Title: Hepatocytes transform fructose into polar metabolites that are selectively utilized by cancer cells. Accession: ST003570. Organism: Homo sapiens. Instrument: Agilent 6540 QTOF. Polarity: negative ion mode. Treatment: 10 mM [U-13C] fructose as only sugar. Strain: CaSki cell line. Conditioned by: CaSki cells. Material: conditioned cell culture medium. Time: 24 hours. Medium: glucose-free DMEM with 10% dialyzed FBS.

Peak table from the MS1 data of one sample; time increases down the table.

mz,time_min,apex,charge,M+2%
286.092,7.87,1.8e3,-,-
169.053,7.87,1.0e3,-,-
180.840,7.87,7.3e2,-,-
227.202,7.87,6.6e2,-,-
544.973,7.89,6.2e2,-,-
282.984,7.89,6.2e2,-,-
165.042,7.91,1.4e3,-,-
158.993,7.92,7.4e2,-,-
107.933,7.92,5.6e2,-,-
211.077,7.94,8.9e2,-,-
57.033,7.94,7.1e2,-,-
350.870,7.96,7.8e2,-,-
266.016,7.96,7.1e2,-,-
438.970,7.96,6.6e2,-,-
398.792,7.96,6.2e2,-,-
121.032,7.97,5.9e2,-,-
230.990,7.99,1.2e3,-,-
196.941,7.99,8.1e2,-,-
119.037,7.99,7.0e2,-,-
135.953,7.99,6.9e2,-,-
320.849,7.99,6.5e2,-,-
340.909,7.99,6.1e2,-,-
135.036,7.99,5.4e2,-,-
320.096,8.01,1.6e3,1,-
182.988,8.02,1.4e3,-,-
280.990,8.02,1.0e3,-,-
104.041,8.02,5.7e2,-,-
257.941,8.04,7.9e2,-,-
101.989,8.04,6.9e2,-,-
426.841,8.04,6.3e2,-,-
169.100,8.06,1.0e3,-,-
89.026,8.06,8.1e2,-,-
342.825,8.06,7.4e2,-,-
437.800,8.06,7.3e2,-,-
488.963,8.06,5.5e2,-,-
161.045,8.07,1.3e3,-,-
196.938,8.07,8.4e2,-,-
260.903,8.09,9.5e2,-,-
204.918,8.09,8.9e2,-,-
982.005,8.09,8.5e2,-,-
241.001,8.09,7.4e2,-,-
461.896,8.09,6.0e2,-,-
276.857,8.09,5.6e2,-,-
187.096,8.11,1.0e3,-,-
58.030,8.11,7.4e2,-,-
135.947,8.11,6.2e2,-,-
699.613,8.11,6.0e2,-,-
140.982,8.12,1.2e3,-,-
355.190,8.12,5.7e2,-,-
280.987,8.16,1.0e3,-,-
151.990,8.16,9.2e2,-,-
544.969,8.16,7.5e2,-,-
179.058,8.17,1.1e3,-,-
262.006,8.17,1.0e3,-,-
338.970,8.17,8.2e2,-,-
333.001,8.19,1.5e3,-,-
317.026,8.19,7.9e2,-,-
194.049,8.21,1.7e3,-,-
117.958,8.21,1.0e3,-,-
428.835,8.22,8.3e2,-,-
114.937,8.24,1.4e3,-,-
256.240,8.24,1.2e3,-,-
438.971,8.24,8.8e2,-,-
91.025,8.24,8.1e2,-,-
240.997,8.24,6.8e2,-,-
326.032,8.24,6.1e2,-,-
288.979,8.24,5.9e2,-,-
238.113,8.24,5.4e2,-,-
195.055,8.26,1.7e3,-,-
201.074,8.27,1.1e3,-,-
338.910,8.27,8.7e2,-,-
104.004,8.27,7.2e2,-,-
166.963,8.29,1.1e3,-,-
122.971,8.29,5.8e2,-,-
143.109,8.29,5.6e2,-,-
117.961,8.31,1.0e3,-,-
161.951,8.31,9.3e2,-,-
284.268,8.31,9.3e2,-,-
176.846,8.31,8.8e2,-,-
215.039,8.31,6.4e2,-,-
180.842,8.32,7.7e2,-,-
158.995,8.32,5.7e2,-,-
196.939,8.34,9.3e2,-,-
57.033,8.34,7.1e2,-,-
210.988,8.34,5.6e2,-,-
132.872,8.34,5.5e2,-,-
428.843,8.36,6.2e2,-,-
982.002,8.37,9.0e2,-,-
200.948,8.39,6.6e2,-,-
260.902,8.39,6.5e2,-,-
240.996,8.39,6.2e2,-,-
135.948,8.39,5.6e2,-,-
426.837,8.39,5.5e2,-,-
138.944,8.41,8.4e2,-,-
594.966,8.42,6.5e2,-,-
205.073,8.42,5.9e2,-,-
161.950,8.44,7.2e2,-,-
198.954,8.44,7.0e2,-,-
294.182,8.46,1.3e3,-,-
161.045,8.46,1.3e3,-,-
303.135,8.47,1.1e3,-,-
196.944,8.47,8.8e2,-,-
111.005,8.47,8.4e2,-,-
134.866,8.47,6.8e2,-,-
239.990,8.47,6.7e2,-,-
212.840,8.47,6.4e2,-,-
203.040,8.49,1.5e3,-,-
444.976,8.49,1.5e3,-,-
218.010,8.49,1.3e3,-,-
438.965,8.49,7.8e2,-,-
169.099,8.49,6.8e2,-,-
240.998,8.49,6.0e2,-,-
214.043,8.51,1.9e3,-,-
202.036,8.51,1.2e3,-,-
260.095,8.51,1.1e3,-,-
230.988,8.51,1.1e3,-,-
201.077,8.52,1.3e3,-,-
191.019,8.52,1.1e3,-,-
158.044,8.52,9.8e2,-,-
165.028,8.52,9.3e2,-,-
544.973,8.52,7.7e2,-,-
174.019,8.52,7.6e2,-,-
240.994,8.52,7.5e2,-,-
350.864,8.52,7.1e2,-,-
699.613,8.52,5.8e2,-,-
265.046,8.52,5.4e2,-,-
212.835,8.54,1.0e3,-,-
238.114,8.54,7.3e2,-,-
89.026,8.54,6.4e2,-,-
335.155,8.54,6.1e2,-,-
290.994,8.56,5.8e2,-,-
322.980,8.56,5.6e2,-,-
201.073,8.57,1.1e3,-,-
230.992,8.57,1.0e3,-,-
428.838,8.57,7.0e2,-,-
170.998,8.57,6.9e2,-,-
198.063,8.57,6.3e2,-,-
288.978,8.57,6.2e2,-,-
330.907,8.57,5.8e2,-,-
204.921,8.57,5.8e2,-,-
242.057,8.57,5.6e2,-,-
166.967,8.59,9.2e2,-,-
95.061,8.59,8.9e2,-,-
293.022,8.59,7.5e2,-,-
390.982,8.61,6.0e2,-,-
212.914,8.62,1.2e3,-,-
104.001,8.62,8.3e2,-,-
350.873,8.62,7.4e2,-,-
72.969,8.64,1.2e3,-,-
220.890,8.64,8.7e2,-,-
235.956,8.64,7.2e2,-,-
214.834,8.67,8.9e2,-,-
267.055,8.67,6.4e2,-,-
311.165,8.67,5.8e2,-,-
126.057,8.69,7.6e2,-,-
178.991,8.69,6.1e2,-,-
134.869,8.69,5.8e2,-,-
561.880,8.71,5.4e2,-,-
173.047,8.74,7.8e2,-,-
206.044,8.74,7.2e2,-,-
150.096,8.74,6.4e2,-,-
210.984,8.74,6.1e2,-,-
230.990,8.76,1.4e3,-,-
248.076,8.76,1.4e3,-,-
309.116,8.76,8.9e2,-,-
488.966,8.76,7.1e2,-,-
272.984,8.76,5.4e2,-,-
175.062,8.77,1.4e3,-,-
494.973,8.77,1.0e3,-,-
257.944,8.77,6.2e2,-,-
280.991,8.79,8.8e2,-,-
210.979,8.79,7.7e2,-,-
171.001,8.79,7.5e2,-,-
198.905,8.79,7.4e2,-,-
107.935,8.79,7.4e2,-,-
426.844,8.79,7.4e2,-,-
176.844,8.79,6.3e2,-,-
89.022,8.79,6.1e2,-,-
112.988,8.81,1.0e3,-,-
444.975,8.82,1.4e3,-,-
182.990,8.82,1.1e3,-,-
204.917,8.82,6.5e2,-,-
135.030,8.82,5.7e2,-,-
88.041,8.84,1.1e3,-,-
237.128,8.84,8.7e2,-,-
117.958,8.84,7.8e2,-,-
239.038,8.84,7.0e2,-,-
134.867,8.84,6.8e2,-,-
162.952,8.86,1.2e3,-,-
138.994,8.86,8.5e2,-,-
301.023,8.86,6.5e2,-,-
115.005,8.86,5.7e2,-,-
544.972,8.86,5.6e2,-,-
116.075,8.86,5.5e2,-,-
142.018,8.87,1.5e3,-,-
340.150,8.87,1.1e3,-,-
438.970,8.87,9.7e2,-,-
194.906,8.89,1.0e3,-,-
230.987,8.91,1.1e3,-,-
117.020,8.92,1.6e3,-,-
215.038,8.92,6.7e2,-,-
388.971,8.94,9.6e2,-,-
152.003,8.94,7.3e2,-,-
166.962,8.96,1.0e3,-,-
192.031,8.96,7.9e2,-,-
179.060,8.96,7.8e2,-,-
334.129,8.96,7.8e2,-,-
257.943,8.96,7.0e2,-,-
428.838,8.96,5.4e2,-,-
328.029,8.97,1.3e3,-,-
152.006,8.97,6.2e2,-,-
190.042,8.97,6.1e2,-,-
176.848,8.97,5.6e2,-,-
198.956,8.97,5.5e2,-,-
57.031,8.99,5.8e2,-,-
107.936,8.99,5.5e2,-,-
325.181,8.99,5.4e2,-,-
135.949,8.99,5.4e2,-,-
210.983,9.01,7.9e2,-,-
215.043,9.01,6.1e2,-,-
127.898,9.01,5.7e2,-,-
175.058,9.02,1.3e3,-,-
212.837,9.02,7.8e2,-,-
176.046,9.02,7.4e2,-,-
426.837,9.02,6.7e2,-,-
322.983,9.04,6.5e2,-,-
117.961,9.04,6.5e2,-,-
134.865,9.04,6.0e2,-,-
179.056,9.04,5.6e2,-,-
235.957,9.06,1.3e3,-,-
167.065,9.06,1.1e3,-,-
149.004,9.06,8.5e2,-,-
164.054,9.06,6.3e2,-,-
594.967,9.06,6.2e2,-,-
338.908,9.07,9.1e2,-,-
218.071,9.07,6.5e2,-,-
175.051,9.09,1.6e3,-,-
95.061,9.11,7.9e2,-,-
238.119,9.12,6.4e2,-,-
150.999,9.14,1.3e3,-,-
118.959,9.14,9.2e2,-,-
241.002,9.14,7.6e2,-,-
177.046,9.14,7.2e2,-,-
115.006,9.14,5.9e2,-,-
140.984,9.16,1.4e3,-,-
214.837,9.16,7.0e2,-,-
390.984,9.16,6.6e2,-,-
134.869,9.16,6.0e2,-,-
72.968,9.17,6.8e2,-,-
488.970,9.17,6.5e2,-,-
544.974,9.17,6.1e2,-,-
118.996,9.17,5.9e2,-,-
60.011,9.19,7.9e2,-,-
123.994,9.19,6.0e2,-,-
329.128,9.19,5.7e2,-,-
128.037,9.21,1.9e3,-,-
104.001,9.21,1.0e3,-,-
338.970,9.21,9.4e2,-,-
320.014,9.22,1.4e3,-,-
438.971,9.22,1.0e3,-,-
268.015,9.22,9.2e2,-,-
325.185,9.22,8.2e2,-,-
299.971,9.22,6.2e2,-,-
168.032,9.24,1.6e3,-,-
297.026,9.24,1.1e3,-,-
322.017,9.24,8.0e2,-,-
138.992,9.26,1.2e3,-,-
315.085,9.26,9.1e2,-,-
301.119,9.26,7.6e2,-,-
321.014,9.26,6.1e2,-,-
189.056,9.27,1.6e3,-,-
195.039,9.29,1.1e3,-,-
114.940,9.29,8.0e2,-,-
158.998,9.29,7.3e2,-,-
199.059,9.29,6.8e2,-,-
106.007,9.29,6.0e2,-,-
135.033,9.29,5.8e2,-,-
102.058,9.29,5.6e2,-,-
161.050,9.31,1.2e3,-,-
145.054,9.31,8.8e2,-,-
338.973,9.31,8.8e2,-,-
231.062,9.31,7.0e2,-,-
290.992,9.32,6.8e2,-,-
60.995,9.34,1.7e3,-,-
350.921,9.34,6.8e2,-,-
299.967,9.34,6.3e2,-,-
165.028,9.36,1.2e3,-,-
488.964,9.36,8.3e2,-,-
198.958,9.36,6.9e2,-,-
208.939,9.36,6.2e2,-,-
169.098,9.36,6.1e2,-,-
594.971,9.36,5.6e2,-,-
272.985,9.36,5.4e2,-,-
155.062,9.37,1.1e3,-,-
194.905,9.37,1.0e3,-,-
176.846,9.37,7.2e2,-,-
120.994,9.37,6.3e2,-,-
237.129,9.37,6.2e2,-,-
328.029,9.39,7.8e2,-,-
240.997,9.39,7.5e2,-,-
132.873,9.39,6.4e2,-,-
196.939,9.41,1.2e3,-,-
189.044,9.41,1.1e3,-,-
166.962,9.41,8.8e2,-,-
235.957,9.44,1.7e3,-,-
341.114,9.44,1.4e3,-,-
242.054,9.44,9.6e2,-,-
256.243,9.44,6.6e2,-,-
132.867,9.44,6.0e2,-,-
325.188,9.46,6.2e2,-,-
177.043,9.47,1.4e3,-,-
176.044,9.47,9.3e2,-,-
58.030,9.47,7.7e2,-,-
123.992,9.47,7.6e2,-,-
212.914,9.47,7.4e2,-,-
135.041,9.49,1.6e3,-,-
338.909,9.49,8.4e2,-,-
215.041,9.49,7.2e2,-,-
92.034,9.49,5.9e2,-,-
175.966,9.51,5.4e2,-,-
247.043,9.52,1.4e3,-,-
210.979,9.52,8.9e2,-,-
179.056,9.52,7.1e2,-,-
140.986,9.54,1.2e3,-,-
194.909,9.54,1.1e3,-,-
212.918,9.54,7.9e2,-,-
111.004,9.54,5.7e2,-,-
428.840,9.54,5.6e2,-,-
250.049,9.56,1.9e3,-,-
112.987,9.56,9.7e2,-,-
120.996,9.56,7.0e2,-,-
118.959,9.56,6.5e2,-,-
683.280,9.56,5.4e2,-,-
247.046,9.57,1.5e3,-,-
214.836,9.57,8.8e2,-,-
178.844,9.57,8.6e2,-,-
282.043,9.57,8.0e2,-,-
296.040,9.59,1.3e3,-,-
95.982,9.61,1.8e3,-,-
294.181,9.61,9.3e2,-,-
338.975,9.61,8.1e2,-,-
370.085,9.61,7.7e2,-,-
107.936,9.61,7.0e2,-,-
177.049,9.62,1.6e3,-,-
130.024,9.62,1.1e3,-,-
350.916,9.62,1.1e3,-,-
373.095,9.62,7.6e2,-,-
256.027,9.62,7.6e2,-,-
275.011,9.64,1.1e3,-,-
272.004,9.64,1.1e3,-,-
178.061,9.64,9.1e2,-,-
185.081,9.64,9.0e2,-,-
286.016,9.64,8.0e2,-,-
131.031,9.64,7.3e2,-,-
306.081,9.64,6.3e2,-,-
244.066,9.64,6.0e2,-,-
115.007,9.64,5.6e2,-,-
291.025,9.66,1.3e3,-,-
196.942,9.67,1.4e3,-,-
280.993,9.67,1.0e3,-,-
253.008,9.69,1.2e3,-,-
106.042,9.69,8.4e2,-,-
210.987,9.69,7.0e2,-,-
111.006,9.69,6.0e2,-,-
105.039,9.71,1.2e3,-,-
140.983,9.71,1.2e3,-,-
224.030,9.71,1.0e3,-,-
68.051,9.71,7.7e2,-,-
106.005,9.71,7.5e2,-,-
294.041,9.72,1.0e3,-,-
196.039,9.72,9.8e2,-,-
330.907,9.72,9.4e2,-,-
78.960,9.72,7.3e2,-,-
488.968,9.74,8.1e2,-,-
203.061,9.74,6.7e2,-,-
70.058,9.74,6.7e2,-,-
490.974,9.76,1.1e3,-,-
280.996,9.77,1.1e3,-,-
112.991,9.77,7.6e2,-,-
182.934,9.77,5.5e2,-,-
165.027,9.79,1.2e3,-,-
368.994,9.79,7.0e2,-,-
214.833,9.79,5.9e2,-,-
57.034,9.81,6.4e2,-,-
87.010,9.82,9.7e2,-,-
367.990,9.82,5.7e2,-,-
444.976,9.84,1.4e3,-,-
180.042,9.84,7.7e2,-,-
90.019,9.84,7.3e2,-,-
118.997,9.84,5.9e2,-,-
171.001,9.86,1.5e3,-,-
176.044,9.86,8.7e2,-,-
306.079,9.86,6.3e2,-,-
174.902,9.86,6.2e2,-,-
176.846,9.86,5.9e2,-,-
299.969,9.86,5.4e2,-,-
177.041,9.87,1.8e3,-,-
214.052,9.87,1.5e3,-,-
262.958,9.87,1.2e3,-,-
199.058,9.87,9.3e2,-,-
